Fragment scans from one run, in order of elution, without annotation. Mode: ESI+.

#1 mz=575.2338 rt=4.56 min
(261.1128,40) / (262.1152,7) / (337.1089,100) / (338.1128,19) / (339.1175,3) / (365.1461,3)

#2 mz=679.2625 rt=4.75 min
(337.1092,49) / (338.1116,11) / (365.0754,3) / (365.1419,100) / (366.1439,22) / (367.1471,2) / (387.2104,3)

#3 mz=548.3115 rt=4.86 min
(133.1045,4) / (157.1014,5) / (160.0444,4) / (185.1355,4) / (211.1505,4) / (225.1633,4) / (233.0811,12) / (269.1928,5)
(337.1093,100) / (338.1137,21) / (391.2690,10) / (392.2729,6) / (409.2797,11) / (410.2844,6) / (441.2533,5) / (447.2468,6)
(512.2900,4) / (527.2109,4) / (530.2957,12) / (531.3002,4) / (532.3063,4) / (548.3120,13)

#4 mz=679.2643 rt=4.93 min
(337.1104,51) / (338.1119,10) / (365.1415,100) / (366.1470,22) / (367.1437,4)

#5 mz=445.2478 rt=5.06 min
(119.0884,1) / (121.1036,1) / (149.0614,2) / (157.0851,1) / (189.1147,1) / (217.1083,3) / (227.1308,1) / (233.0805,2)
(241.1442,1) / (245.1411,1) / (275.1150,46) / (276.1171,6) / (387.2408,6) / (388.2491,2) / (427.2380,5) / (428.2421,1)
(445.2480,100)

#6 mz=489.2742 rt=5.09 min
(93.0708,1) / (121.1041,1) / (125.0969,1) / (133.1029,1) / (149.0566,1) / (157.1044,1) / (163.1120,1) / (227.1334,2)
(261.1308,2) / (301.1299,1) / (319.1411,26) / (320.1448,4) / (334.1074,1) / (431.2683,8) / (432.2743,2) / (471.2630,2)
(472.2665,1) / (487.2704,1) / (489.2756,100)

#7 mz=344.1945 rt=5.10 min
(93.0728,4) / (105.0346,94) / (106.0406,9) / (135.0811,4) / (139.0221,4) / (163.0777,100) / (164.0805,10) / (222.1877,11)
(239.1507,31) / (240.1530,4) / (240.1956,3)

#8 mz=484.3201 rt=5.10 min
(99.0469,8) / (103.0395,26) / (131.0703,8) / (133.0903,8) / (135.1179,7) / (153.1297,6) / (159.1196,5) / (162.1161,8)
(163.1125,3) / (175.1003,5) / (191.0949,4) / (197.1557,100) / (198.1588,17) / (209.1574,3) / (215.0259,3) / (245.1418,3)
(301.1319,4) / (319.1430,23) / (411.2958,7) / (429.3078,4) / (431.2706,5) / (464.2901,3)

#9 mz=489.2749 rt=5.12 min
(106.0672,2) / (125.0990,2) / (149.1355,2) / (227.1257,2) / (245.1407,2) / (261.1336,4) / (319.1403,36) / (320.1446,4)
(369.1920,2) / (431.2697,8) / (432.2757,1) / (471.2574,2) / (487.3103,1) / (489.2742,100)

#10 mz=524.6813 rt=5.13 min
(103.0400,8) / (106.0671,30) / (114.0380,20) / (133.0878,3) / (146.0610,4) / (160.0448,100) / (161.0478,12) / (162.0408,4)
(163.0897,6) / (173.0717,8) / (191.0842,9) / (197.1561,48) / (201.0684,23) / (208.1099,4) / (213.0680,5) / (217.0650,6)
(241.0653,4) / (259.0742,21) / (260.0818,4) / (287.0911,6) / (333.0956,41) / (334.0987,8)

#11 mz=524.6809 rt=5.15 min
(103.0395,4) / (106.0664,31) / (114.0377,18) / (160.0455,100) / (161.0463,7) / (162.0408,5) / (163.0879,4) / (173.0735,12)
(191.0854,7) / (197.1570,20) / (201.0692,21) / (202.0716,3) / (208.1098,7) / (213.0694,8) / (217.0670,8) / (259.0748,17)
(260.0778,6) / (279.1179,4) / (287.0880,6) / (333.0955,34) / (334.0975,11) / (381.1640,4)

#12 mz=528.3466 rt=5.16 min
(103.0395,8) / (106.0669,31) / (107.0698,7) / (114.0392,35) / (133.0866,6) / (160.0452,100) / (161.0472,16) / (162.0397,11)
(173.0734,13) / (191.0856,7) / (197.1564,60) / (198.1580,8) / (201.0678,22) / (202.0721,6) / (213.0697,9) / (217.0685,7)
(241.0660,6) / (259.0764,18) / (260.0731,6) / (333.0958,37) / (334.0963,16) / (363.1714,11)

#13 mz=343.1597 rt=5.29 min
(81.0738,6) / (85.0292,16) / (95.0877,3) / (105.0347,93) / (106.0378,8) / (109.1044,4) / (144.1032,3) / (163.0782,100)
(164.0815,13) / (165.0851,3) / (240.2354,3) / (283.1952,8)

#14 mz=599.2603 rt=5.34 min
(210.0975,2) / (227.1222,14) / (228.1279,4) / (253.1015,4) / (253.1369,2) / (254.1506,2) / (269.1328,37) / (270.1316,8)
(271.1124,44) / (272.1160,11) / (285.1275,2) / (287.1440,100) / (288.1458,16) / (289.1529,3) / (299.1477,3) / (337.1110,4)
(365.1435,3) / (407.0628,2)

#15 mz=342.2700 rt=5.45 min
(85.0308,20) / (91.0544,3) / (105.0351,100) / (106.0388,7) / (139.1116,3) / (144.1041,5) / (149.0600,3) / (163.0781,60)
(164.0820,8) / (283.1940,3) / (342.2715,9)

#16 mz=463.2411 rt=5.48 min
(85.0307,5) / (95.0150,6) / (113.0230,6) / (126.0242,6) / (133.1045,5) / (141.0195,39) / (149.0639,11) / (159.1191,5)
(165.0928,7) / (175.1523,6) / (191.1090,100) / (192.1130,15) / (205.1249,47) / (206.1226,5) / (217.1272,31) / (218.1265,7)
(231.1438,9) / (245.1566,19) / (285.1910,6) / (287.2039,40) / (288.2079,12) / (362.2802,7)

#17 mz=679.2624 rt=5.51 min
(337.1103,53) / (338.1135,11) / (365.1423,100) / (366.1461,23) / (367.1459,3)

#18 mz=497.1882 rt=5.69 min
(149.0611,5) / (233.0812,14) / (234.0872,4) / (277.0735,4) / (337.1140,3) / (381.1014,29) / (382.1047,6) / (497.1880,100)

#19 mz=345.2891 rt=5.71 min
(85.0301,100) / (86.0341,4) / (95.0878,4) / (105.0355,58) / (106.0383,7) / (144.1040,17) / (145.1071,2) / (149.0621,2)
(163.0781,58) / (164.0809,6) / (183.1754,3) / (197.0146,2) / (215.0268,3) / (285.2109,14) / (286.2098,3) / (345.2897,10)

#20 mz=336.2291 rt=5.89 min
(105.0348,98) / (149.0645,100) / (150.0681,33) / (160.9970,39) / (197.0171,43) / (215.0247,69) / (285.0721,33)

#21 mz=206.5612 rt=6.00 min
(56.9679,4) / (77.0408,7) / (95.0503,19) / (105.0084,3) / (105.0357,100) / (106.0395,9) / (117.0041,6) / (150.9869,10)
(151.9900,3) / (160.9946,25) / (168.9982,4) / (179.0038,43) / (184.0052,4) / (197.0155,61) / (198.0186,7)

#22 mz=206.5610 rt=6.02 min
(56.9676,6) / (77.0408,25) / (95.0514,21) / (105.0367,100) / (106.0425,6) / (117.0034,7) / (150.9884,15) / (160.9930,17)
(167.0014,4) / (168.9980,6) / (179.0053,52) / (180.0068,6) / (184.0101,4) / (197.0159,86) / (198.0149,7) / (199.0205,4)
(202.0219,4)

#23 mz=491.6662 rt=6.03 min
(105.0354,41) / (106.0388,3) / (149.0624,64) / (150.0657,7) / (179.0050,4) / (197.0158,7) / (215.0269,12) / (267.0593,6)
(273.0831,3) / (285.0699,10) / (334.1033,100) / (335.1056,12) / (336.1009,2) / (345.0730,4) / (371.0881,12) / (372.0908,3)
(389.0985,9) / (475.1164,29) / (476.1192,8)

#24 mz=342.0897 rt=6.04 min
(77.0411,3) / (95.0517,5) / (105.0356,100) / (106.0388,8) / (149.0622,55) / (150.0658,6) / (150.9873,18) / (163.0781,12)
(168.9983,9) / (177.0023,3) / (194.9794,3) / (195.0147,9) / (212.9887,15) / (213.9921,2) / (220.9914,2) / (230.9999,6)
(239.0054,17) / (240.0075,2) / (257.0153,3) / (265.0216,5) / (283.0331,18) / (284.0338,2)

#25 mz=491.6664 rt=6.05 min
(105.0355,44) / (106.0385,3) / (149.0625,66) / (150.0658,7) / (179.0046,4) / (197.0158,8) / (215.0272,12) / (267.0594,6)
(273.0825,2) / (285.0710,9) / (334.1037,100) / (335.1068,12) / (345.0715,3) / (371.0883,12) / (372.0920,2) / (389.0985,9)
(475.1168,28) / (476.1204,8)

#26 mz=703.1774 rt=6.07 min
(149.0635,4) / (197.0181,3) / (215.0275,3) / (267.0588,3) / (285.0711,5) / (389.0547,16) / (390.0576,3) / (391.0513,4)
(407.0655,100) / (408.0701,16) / (409.0628,28) / (410.0643,4) / (411.0622,2)

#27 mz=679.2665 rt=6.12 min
(337.1114,53) / (338.1143,12) / (365.1432,100) / (366.1461,23) / (367.1502,3)

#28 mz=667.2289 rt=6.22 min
(106.0683,2) / (233.0832,5) / (247.0889,2) / (261.1067,3) / (337.1117,100) / (338.1147,23) / (353.1033,5) / (355.2213,5)
(371.2153,5) / (373.2329,25) / (374.2310,4) / (391.2429,10) / (539.2042,2)

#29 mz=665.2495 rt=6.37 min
(246.9851,3) / (337.1121,78) / (338.1143,15) / (351.1274,100) / (352.1316,25) / (353.1339,4) / (407.0717,3) / (409.0616,2)

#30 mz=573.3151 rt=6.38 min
(98.9865,6) / (147.1196,2) / (155.0139,11) / (239.2387,3) / (261.0458,5) / (261.1158,13) / (313.2241,2) / (313.2805,100)
(314.2815,28) / (337.1126,26) / (365.1438,9) / (394.2538,2)

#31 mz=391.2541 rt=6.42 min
(85.0292,4) / (105.0362,5) / (149.0638,10) / (197.0145,5) / (215.0280,11) / (391.2552,100)

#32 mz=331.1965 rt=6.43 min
(105.0355,22) / (149.0624,100) / (150.0682,13) / (163.0787,2) / (215.0296,4) / (331.1938,4)

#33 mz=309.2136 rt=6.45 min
(93.0748,3) / (105.0355,7) / (151.1144,9) / (165.0941,100) / (166.0993,11) / (179.1118,5) / (193.1262,15) / (263.2096,5)
(291.2014,5) / (307.1583,3)

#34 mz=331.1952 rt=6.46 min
(95.0519,2) / (105.0353,23) / (149.0624,100) / (150.0662,15) / (215.0276,3) / (331.1970,5)

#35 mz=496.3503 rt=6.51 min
(86.0989,4) / (104.1087,19) / (125.0019,8) / (184.0773,100) / (185.0799,7) / (258.1140,5) / (313.2818,5) / (478.3407,3)
(496.3520,20)

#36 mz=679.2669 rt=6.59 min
(335.1973,5) / (337.1122,100) / (338.1155,21) / (339.1169,3) / (353.2072,5) / (365.1442,65) / (366.1476,14) / (659.3389,2)
(677.3485,2)

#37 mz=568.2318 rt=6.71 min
(105.0350,18) / (142.9427,5) / (149.0625,100) / (150.0668,13) / (193.0913,14) / (233.0840,5) / (381.1035,4) / (451.1494,5)

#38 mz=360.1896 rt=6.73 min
(105.0358,82) / (106.0384,4) / (163.0785,100) / (164.0826,10) / (179.0055,3) / (197.0168,4) / (215.0284,6)

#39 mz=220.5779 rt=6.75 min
(56.9694,4) / (77.0408,19) / (95.0504,12) / (105.0366,94) / (106.0388,12) / (117.0050,3) / (132.9778,6) / (150.9874,29)
(154.9806,3) / (160.9935,7) / (163.0125,3) / (165.9986,3) / (168.9980,9) / (179.0058,38) / (197.0171,68) / (198.0181,5)
(202.0198,3) / (209.0308,4) / (212.9916,5) / (215.0270,100) / (216.0327,8) / (217.0300,7)

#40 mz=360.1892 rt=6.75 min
(105.0357,90) / (106.0392,6) / (163.0789,100) / (164.0829,8) / (179.0053,4) / (197.0165,6) / (215.0277,10)

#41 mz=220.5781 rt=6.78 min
(77.0407,11) / (95.0508,15) / (105.0362,92) / (106.0392,7) / (117.0020,4) / (150.9878,15) / (160.9947,10) / (161.0974,4)
(163.0801,5) / (164.9954,3) / (168.9983,11) / (179.0063,34) / (197.0166,60) / (199.0262,3) / (202.0192,3) / (215.0274,100)
(216.0276,3)

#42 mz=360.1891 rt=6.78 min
(95.0504,2) / (105.0359,96) / (106.0396,7) / (163.0792,100) / (164.0823,9) / (179.0060,4) / (197.0168,5) / (215.0280,11)

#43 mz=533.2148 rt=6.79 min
(105.0361,83) / (106.0374,8) / (149.0624,12) / (163.0788,100) / (164.0820,12) / (179.0048,7) / (197.0162,10) / (215.0259,12)
(261.0871,4) / (301.1169,27) / (319.0590,7) / (362.1368,68) / (363.1365,7) / (381.1090,13) / (399.1203,54) / (400.1249,15)
(401.1271,4) / (503.1502,76) / (504.1535,25) / (505.1577,4) / (521.1633,22) / (522.1658,8)

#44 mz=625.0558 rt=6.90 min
(177.1154,2) / (393.9807,2) / (476.0075,2) / (477.9984,4) / (540.0188,9) / (558.0287,4) / (622.0444,100) / (622.7118,3)
(623.0463,18) / (625.0481,11)

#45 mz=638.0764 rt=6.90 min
(89.0630,49) / (102.0695,27) / (121.0674,29) / (124.0801,14) / (133.0876,59) / (144.0801,17) / (166.0945,38) / (177.1154,34)
(247.2106,33) / (291.2370,28) / (319.1969,22) / (337.1095,44) / (337.2133,100) / (338.2125,20) / (355.2240,67) / (363.1841,15)
(365.1443,18) / (407.2155,31) / (451.2408,30) / (495.2652,35) / (595.3509,18) / (636.4009,21)

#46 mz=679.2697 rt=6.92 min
(133.0895,2) / (337.1125,45) / (338.1156,7) / (365.1448,100) / (366.1475,22) / (367.1491,4)

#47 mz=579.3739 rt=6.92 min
(85.1042,23) / (89.0612,81) / (102.0678,23) / (121.0691,32) / (133.0899,100) / (144.0799,34) / (147.0834,37) / (149.0964,21)
(165.0930,37) / (166.0938,26) / (177.1176,69) / (188.1098,23) / (221.1425,22) / (247.2118,49) / (291.2383,44) / (365.1487,41)
(366.1469,22) / (407.2169,77) / (451.2426,59) / (495.2742,33) / (539.2971,24) / (569.3241,22)

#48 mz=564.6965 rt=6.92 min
(85.1036,26) / (89.0618,81) / (121.0673,43) / (124.0843,23) / (131.0761,22) / (133.0894,100) / (144.0803,36) / (147.0834,27)
(149.0637,22) / (163.1154,23) / (165.0955,22) / (177.1173,43) / (221.1428,24) / (247.2113,58) / (248.2156,23) / (291.2365,52)
(363.1814,32) / (407.2127,61) / (451.2373,67) / (495.2692,39) / (561.4105,48) / (562.4160,33)

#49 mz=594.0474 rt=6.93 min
(89.0622,68) / (102.0703,41) / (121.0656,56) / (124.0811,37) / (133.0885,95) / (144.0793,80) / (146.0950,23) / (149.0985,23)
(165.0954,35) / (166.0927,33) / (177.1178,63) / (207.0591,31) / (247.2109,100) / (291.2405,69) / (337.1071,20) / (363.1896,22)
(365.1491,28) / (407.2093,70) / (451.2425,79) / (495.2684,52) / (551.3409,23) / (553.2701,23)

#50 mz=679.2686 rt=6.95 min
(89.0615,3) / (133.0889,8) / (144.0811,4) / (177.1156,4) / (247.2119,5) / (275.1606,2) / (291.2406,3) / (337.1134,48)
(338.1147,9) / (365.1449,100) / (366.1477,26) / (367.1522,3) / (451.2413,2)

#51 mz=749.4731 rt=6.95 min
(89.0615,7) / (121.0675,3) / (124.0841,2) / (131.0734,2) / (133.0883,16) / (144.0806,5) / (165.0947,2) / (166.0941,5)
(177.1171,7) / (188.1074,2) / (210.1267,2) / (221.1423,2) / (247.2107,9) / (248.2160,2) / (291.2382,8) / (407.2124,4)
(451.2419,5) / (495.2661,3) / (746.4611,5) / (746.9744,6) / (747.4763,4) / (749.4694,100)

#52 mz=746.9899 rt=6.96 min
(87.0471,11) / (89.0619,43) / (121.0674,31) / (124.0835,21) / (131.0729,13) / (133.0887,100) / (144.0813,24) / (147.0842,13)
(155.1014,14) / (165.0940,18) / (166.0938,39) / (177.1159,48) / (188.1082,16) / (210.1187,11) / (221.1441,18) / (232.1393,10)
(247.2103,67) / (291.2396,50) / (292.2410,10) / (407.2133,20) / (451.2405,26) / (495.2695,13)

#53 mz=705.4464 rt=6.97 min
(89.0617,10) / (121.0677,4) / (133.0885,11) / (144.0801,6) / (147.0847,3) / (165.0934,2) / (166.0951,5) / (177.1159,7)
(188.1088,2) / (221.1439,2) / (247.2110,9) / (291.2386,6) / (365.1447,32) / (366.1498,5) / (407.0659,2) / (407.2145,4)
(451.2422,5) / (495.2681,2) / (702.4325,7) / (702.9331,5) / (703.4485,3) / (705.4418,100)

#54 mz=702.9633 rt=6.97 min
(85.1031,12) / (89.0619,39) / (102.0719,12) / (121.0675,29) / (124.0848,10) / (131.0734,11) / (133.0887,100) / (144.0811,30)
(147.0833,15) / (165.0951,17) / (166.0947,35) / (175.0988,12) / (177.1165,44) / (188.1071,13) / (247.2119,69) / (248.2122,14)
(291.2390,48) / (292.2464,14) / (365.1448,90) / (407.2113,17) / (451.2428,26) / (495.2725,13)

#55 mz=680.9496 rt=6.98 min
(89.0623,8) / (121.0677,4) / (133.0887,14) / (144.0799,5) / (147.0831,2) / (166.0942,4) / (177.1158,9) / (210.1214,2)
(247.2115,14) / (291.2387,9) / (337.1130,43) / (338.1160,9) / (363.1856,2) / (365.1451,100) / (366.1473,19) / (367.1534,3)
(407.2127,5) / (451.2412,4) / (495.2678,3)

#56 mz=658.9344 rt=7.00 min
(71.0879,11) / (89.0612,67) / (121.0673,43) / (124.0825,15) / (133.0888,100) / (144.0785,32) / (147.0835,23) / (149.0982,12)
(165.0957,17) / (166.0940,28) / (177.1156,69) / (188.1055,19) / (209.1227,17) / (210.1197,11) / (221.1465,12) / (247.2109,78)
(248.2129,13) / (291.2384,49) / (365.1498,17) / (407.2176,23) / (451.2425,35) / (495.2669,22)

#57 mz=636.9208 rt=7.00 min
(71.0882,12) / (87.0462,11) / (89.0619,66) / (121.0676,48) / (133.0886,100) / (144.0808,37) / (146.0972,13) / (147.0821,17)
(149.0969,15) / (165.0938,24) / (166.0938,22) / (177.1158,45) / (188.1089,13) / (210.1218,20) / (221.1421,20) / (247.2103,68)
(291.2405,39) / (337.1106,20) / (363.1892,11) / (407.2137,27) / (451.2418,26) / (495.2684,33)

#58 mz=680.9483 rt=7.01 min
(89.0617,5) / (121.0679,3) / (133.0892,10) / (144.0802,3) / (147.0833,2) / (166.0949,3) / (177.1148,5) / (232.1335,2)
(247.2111,7) / (291.2412,4) / (337.1122,49) / (338.1164,11) / (365.1445,100) / (366.1484,22) / (367.1473,4) / (407.2103,3)
(451.2390,3) / (495.2660,2)

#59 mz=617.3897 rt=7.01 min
(89.0621,4) / (121.0674,4) / (124.0832,3) / (133.0883,10) / (144.0798,2) / (147.0831,3) / (165.0945,3) / (166.0964,2)
(177.1150,5) / (247.2117,6) / (291.2372,3) / (337.1106,5) / (407.2149,3) / (451.2406,3) / (452.2408,2) / (478.0034,2)
(540.0193,8) / (558.0300,3) / (614.3775,14) / (614.8812,10) / (615.3795,4) / (617.3850,100)

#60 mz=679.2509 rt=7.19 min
(337.1039,45) / (338.1096,11) / (365.1362,100) / (366.1389,21) / (367.1414,3)

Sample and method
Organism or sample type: Homo sapiens
Mass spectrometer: maXis
Preparation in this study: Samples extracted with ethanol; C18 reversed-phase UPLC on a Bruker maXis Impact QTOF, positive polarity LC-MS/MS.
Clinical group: healthy late preterm infant
Method: C18 RP-UPLC maXis Impact positive mode
Material: feces
Accession: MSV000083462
